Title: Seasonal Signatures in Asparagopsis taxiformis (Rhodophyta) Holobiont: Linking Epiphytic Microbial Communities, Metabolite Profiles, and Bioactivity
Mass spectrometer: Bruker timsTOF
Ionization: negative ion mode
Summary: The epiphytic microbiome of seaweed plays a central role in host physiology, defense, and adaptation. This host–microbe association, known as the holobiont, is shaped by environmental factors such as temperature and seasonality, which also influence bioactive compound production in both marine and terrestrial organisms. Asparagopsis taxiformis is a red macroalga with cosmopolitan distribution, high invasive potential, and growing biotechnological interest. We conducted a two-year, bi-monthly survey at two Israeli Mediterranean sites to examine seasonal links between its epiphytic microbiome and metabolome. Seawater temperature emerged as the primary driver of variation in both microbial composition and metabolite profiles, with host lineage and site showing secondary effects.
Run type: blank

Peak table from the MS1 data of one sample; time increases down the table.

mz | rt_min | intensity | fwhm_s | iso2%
611.3288 | 10.75 | 1.2e4 | 58 | -
569.3283 | 10.75 | 9.5e3 | 70 | 61
729.6241 | 10.75 | 9.2e3 | 40 | 23
501.4164 | 10.75 | 5.3e3 | 56 | -
299.0444 | 10.75 | 4.6e3 | 77 | -
718.5857 | 10.75 | 4.5e3 | 19 | -
788.6710 | 10.75 | 4.0e3 | 47 | -
647.3055 | 10.75 | 3.4e3 | 71 | -
717.6048 | 10.75 | 3.0e3 | 45 | -
718.7351 | 10.75 | 3.0e3 | 13 | -
612.3847 | 10.75 | 2.2e3 | 38 | -
722.3021 | 10.75 | 2.2e3 | 23 | -
681.4900 | 10.75 | 2.1e3 | 61 | -
199.1702 | 10.75 | 2.0e3 | 84 | -
671.2950 | 10.75 | 1.8e3 | 44 | -
726.6239 | 10.75 | 1.8e3 | 24 | -
221.1546 | 10.75 | 1.8e3 | 64 | -
705.7463 | 10.75 | 1.8e3 | 9 | -
718.3139 | 10.78 | 2.0e6 | 17 | 5
704.2983 | 10.78 | 9.5e5 | 17 | 5
312.2907 | 10.78 | 4.2e5 | 17 | 3
694.2696 | 10.78 | 3.3e5 | 15 | 34
617.4816 | 10.78 | 8.6e4 | 79 | 21
533.3516 | 10.78 | 8.0e4 | 48 | 19
423.0270 | 10.78 | 8.0e4 | 17 | -
587.3387 | 10.78 | 4.6e4 | 61 | 50
1175.7746 | 10.78 | 4.5e4 | 17 | 34
579.3569 | 10.78 | 3.1e4 | 87 | 20
551.3621 | 10.78 | 2.9e4 | 46 | 26
653.4579 | 10.78 | 2.8e4 | 57 | 51
598.2747 | 10.78 | 2.3e4 | 17 | -
365.1639 | 10.78 | 2.0e4 | 73 | -
409.0115 | 10.78 | 1.8e4 | 17 | -
162.9824 | 10.78 | 1.6e4 | 7 | -
705.5861 | 10.78 | 1.3e4 | 50 | -
419.1510 | 10.78 | 6.3e3 | 117 | -
597.3673 | 10.78 | 6.3e3 | 42 | 26
561.4373 | 10.78 | 5.5e3 | 42 | -
721.4981 | 10.78 | 5.4e3 | 24 | 105
534.3021 | 10.78 | 5.2e3 | 7 | -
479.3044 | 10.78 | 4.2e3 | 51 | 74
815.5873 | 10.78 | 4.0e3 | 53 | -
421.1484 | 10.78 | 3.7e3 | 83 | -
443.1411 | 10.78 | 3.5e3 | 59 | -
527.4463 | 10.78 | 3.5e3 | 40 | -
737.4691 | 10.78 | 3.4e3 | 38 | -
718.8931 | 10.78 | 3.2e3 | 11 | -
718.9617 | 10.78 | 2.9e3 | 15 | -
718.6911 | 10.78 | 2.9e3 | 13 | -
723.4532 | 10.78 | 2.8e3 | 79 | -
979.6519 | 10.78 | 2.6e3 | 7 | -
719.8552 | 10.78 | 2.6e3 | 13 | -
719.7538 | 10.78 | 2.6e3 | 9 | -
718.7919 | 10.78 | 2.6e3 | 13 | -
601.3542 | 10.78 | 2.4e3 | 77 | -
493.3908 | 10.78 | 2.1e3 | 43 | -
704.8726 | 10.78 | 2.0e3 | 15 | -
121.0294 | 10.78 | 2.0e3 | 55 | -
704.9134 | 10.78 | 1.8e3 | 15 | -
701.5931 | 10.81 | 6.9e5 | 40 | 20
677.5488 | 10.81 | 4.6e5 | 64 | 47
473.3846 | 10.81 | 4.2e5 | 59 | 11
509.3613 | 10.81 | 3.2e5 | 69 | 41
533.4058 | 10.81 | 3.0e5 | 50 | 14
641.5722 | 10.81 | 1.6e5 | 47 | 18
239.0776 | 10.81 | 5.3e4 | 82 | 18
593.3731 | 10.81 | 4.1e4 | 46 | 21
715.6085 | 10.81 | 1.2e4 | 67 | -
578.2682 | 10.81 | 9.8e3 | 15 | -
549.3827 | 10.81 | 7.4e3 | 70 | -
638.2872 | 10.81 | 6.9e3 | 17 | -
719.5492 | 10.81 | 6.6e3 | 30 | -
537.3938 | 10.81 | 6.2e3 | 67 | 42
1211.7516 | 10.81 | 5.9e3 | 19 | 70
515.2811 | 10.81 | 5.3e3 | 71 | -
539.3256 | 10.81 | 4.9e3 | 57 | -
585.3596 | 10.81 | 4.7e3 | 80 | -
718.5744 | 10.81 | 4.3e3 | 27 | -
403.3244 | 10.81 | 3.9e3 | 92 | -
659.2938 | 10.81 | 3.7e3 | 23 | -
1173.7586 | 10.81 | 3.4e3 | 15 | -
661.5780 | 10.81 | 3.4e3 | 33 | -
611.3826 | 10.81 | 3.2e3 | 45 | -
761.5703 | 10.81 | 3.2e3 | 52 | -
719.6077 | 10.81 | 3.2e3 | 18 | -
719.4854 | 10.81 | 3.1e3 | 16 | -
363.1845 | 10.81 | 3.1e3 | 102 | -
755.5280 | 10.81 | 3.1e3 | 56 | 62
719.6402 | 10.81 | 3.1e3 | 15 | -
719.1067 | 10.81 | 3.0e3 | 11 | -
320.9983 | 10.81 | 3.0e3 | 11 | -
718.7591 | 10.81 | 2.9e3 | 9 | -
719.6744 | 10.81 | 2.8e3 | 13 | -
718.6618 | 10.81 | 2.7e3 | 9 | -
719.8796 | 10.81 | 2.5e3 | 13 | -
531.3721 | 10.81 | 2.4e3 | 73 | -
755.4252 | 10.81 | 2.4e3 | 37 | -
718.8640 | 10.81 | 2.4e3 | 15 | -
773.6321 | 10.81 | 2.4e3 | 46 | -
779.5718 | 10.81 | 2.3e3 | 50 | -
720.0781 | 10.81 | 2.2e3 | 13 | -
719.9862 | 10.81 | 2.2e3 | 17 | -
704.8479 | 10.81 | 2.2e3 | 7 | -
765.5550 | 10.81 | 2.1e3 | 37 | -
704.9345 | 10.81 | 2.1e3 | 13 | -
763.5734 | 10.81 | 2.1e3 | 76 | -
657.3346 | 10.81 | 2.0e3 | 39 | -
659.3783 | 10.81 | 2.0e3 | 58 | -
704.9708 | 10.81 | 2.0e3 | 17 | -
705.0872 | 10.81 | 2.0e3 | 11 | -
705.8527 | 10.81 | 1.9e3 | 7 | -
696.6141 | 10.81 | 1.9e3 | 39 | -
174.0773 | 10.81 | 1.9e3 | 28 | -
653.3573 | 10.81 | 1.9e3 | 33 | -
625.3983 | 10.81 | 1.8e3 | 55 | -
720.2021 | 10.81 | 1.8e3 | 9 | -
785.6683 | 10.84 | 3.3e4 | 61 | -
821.6450 | 10.84 | 9.6e3 | 64 | 64
612.3307 | 10.84 | 6.6e3 | 53 | 22
172.9578 | 10.84 | 6.4e3 | 44 | -
357.3193 | 10.84 | 3.8e3 | 52 | -
717.6074 | 10.84 | 3.8e3 | 31 | -
845.6347 | 10.84 | 3.7e3 | 46 | -
717.5735 | 10.84 | 3.6e3 | 36 | -
127.0012 | 10.84 | 3.3e3 | 63 | -
237.0985 | 10.84 | 3.1e3 | 69 | -
425.1854 | 10.84 | 2.7e3 | 56 | -
421.2807 | 10.84 | 2.2e3 | 132 | -
915.5985 | 10.84 | 1.9e3 | 39 | -
753.5463 | 10.84 | 1.9e3 | 61 | -
702.2815 | 10.84 | 1.7e3 | 18 | -
787.6709 | 10.87 | 9.4e3 | 59 | -
417.3401 | 10.87 | 9.1e3 | 77 | -
221.0670 | 10.87 | 6.3e3 | 59 | -
707.5785 | 10.87 | 3.7e3 | 59 | -
383.1741 | 10.87 | 3.1e3 | 69 | -
523.3907 | 10.87 | 2.6e3 | 94 | -
669.6033 | 10.87 | 2.4e3 | 47 | -
749.5417 | 10.87 | 1.9e3 | 50 | -
129.0556 | 10.87 | 1.8e3 | 39 | -
549.4216 | 10.87 | 1.8e3 | 68 | -
629.3674 | 10.87 | 1.7e3 | 61 | -
297.2437 | 10.87 | 1.7e3 | 79 | -
654.3016 | 10.90 | 5.4e4 | 18 | 6
484.3053 | 10.90 | 3.3e4 | 8 | -
1119.7109 | 10.90 | 4.1e3 | 7 | -
846.6367 | 10.90 | 3.7e3 | 38 | -
731.4353 | 10.90 | 3.5e3 | 71 | 68
359.0142 | 10.90 | 2.8e3 | 6 | -
145.0326 | 10.90 | 2.5e3 | 53 | -
253.0933 | 10.90 | 2.3e3 | 61 | -
569.2821 | 10.90 | 2.2e3 | 53 | -
357.2465 | 10.90 | 1.9e3 | 143 | -
365.2181 | 10.93 | 3.2e3 | 55 | -
165.0408 | 10.93 | 3.2e3 | 8 | -
784.5926 | 10.93 | 1.8e3 | 8 | -
359.2622 | 10.93 | 1.8e3 | 80 | -
835.5565 | 10.96 | 7.1e3 | 10 | 30
821.5411 | 10.96 | 5.6e3 | 11 | -
832.6762 | 10.96 | 4.6e3 | 87 | -
811.5115 | 10.96 | 4.3e3 | 11 | 48
239.0939 | 10.96 | 3.2e3 | 68 | -
673.5610 | 10.96 | 2.9e3 | 18 | -
466.0322 | 10.96 | 2.1e3 | 6 | -
187.8768 | 10.96 | 1.9e3 | 23 | -
736.4372 | 10.96 | 1.8e3 | 62 | -
690.5803 | 10.98 | 3.4e4 | 83 | -
161.1003 | 10.98 | 1.2e4 | 46 | -
648.3108 | 10.98 | 9.9e3 | 10 | -
662.3266 | 10.98 | 9.7e3 | 10 | -
668.3175 | 10.98 | 8.1e3 | 10 | -
366.1653 | 10.98 | 6.0e3 | 78 | -
645.5126 | 10.98 | 3.3e3 | 79 | -
663.5317 | 10.98 | 2.6e3 | 14 | -
275.0544 | 10.98 | 2.5e3 | 117 | -
621.4794 | 10.98 | 2.1e3 | 80 | -
760.6194 | 10.98 | 2.1e3 | 68 | -
155.0713 | 10.98 | 2.0e3 | 12 | -
529.4620 | 11.00 | 1.1e4 | 33 | -
172.8429 | 11.00 | 2.6e3 | 69 | -
311.1172 | 11.00 | 2.4e3 | 82 | -
735.5262 | 11.00 | 2.3e3 | 80 | -
433.2626 | 11.00 | 2.1e3 | 86 | -
605.4455 | 11.00 | 2.0e3 | 53 | -
163.0431 | 11.00 | 1.9e3 | 31 | -
716.6090 | 11.02 | 7.9e3 | 75 | -
288.7784 | 11.02 | 2.0e3 | 24 | -
341.1739 | 11.02 | 2.0e3 | 65 | -
687.5775 | 11.04 | 5.7e5 | 79 | 20
485.2708 | 11.04 | 7.5e3 | 84 | 53
311.2955 | 11.04 | 6.1e3 | 7 | -
157.1235 | 11.04 | 2.4e3 | 77 | -
196.8427 | 11.04 | 2.3e3 | 72 | -
305.1974 | 11.06 | 7.1e4 | 87 | 9
331.2847 | 11.06 | 1.3e4 | 74 | -
831.6737 | 11.06 | 7.4e3 | 87 | -
141.0169 | 11.06 | 6.0e3 | 49 | -
367.1615 | 11.06 | 3.8e3 | 70 | -
380.7138 | 11.06 | 3.5e3 | 46 | -
525.3102 | 11.06 | 3.1e3 | 86 | -
